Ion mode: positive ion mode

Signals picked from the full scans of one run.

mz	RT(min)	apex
146.164	0.69	1.8e2
112.006	0.71	2.6e2
223.984	0.72	4.3e2
200.968	0.72	3.1e2
198.937	0.72	2.8e2
111.009	0.72	2.7e2
182.960	0.72	2.6e2
128.018	0.72	1.9e2
125.986	0.72	1.6e2
114.986	0.72	1.6e2
131.126	0.75	3.9e2
116.069	0.75	2.4e2
320.861	0.76	6.3e2
322.861	0.76	2.8e2
209.007	0.78	2.3e2
290.841	0.79	3.2e3
542.721	0.79	1.6e3
458.762	0.79	1.3e3
292.843	0.79	1.2e3
122.921	0.79	1.1e3
544.722	0.79	9.0e2
208.882	0.79	6.7e2
716.607	0.79	6.7e2
460.761	0.79	6.2e2
380.760	0.79	5.5e2
718.604	0.79	4.7e2
464.723	0.79	3.7e2
794.610	0.79	3.6e2
968.495	0.79	3.0e2
878.571	0.79	3.0e2
796.608	0.79	2.9e2
1136.422	0.79	2.5e2
962.520	0.79	2.4e2
964.530	0.79	2.4e2
124.922	0.79	2.3e2
1046.486	0.79	2.1e2
628.682	0.79	2.0e2
526.751	0.79	1.8e2
291.849	0.79	1.7e2
1050.494	0.79	1.7e2
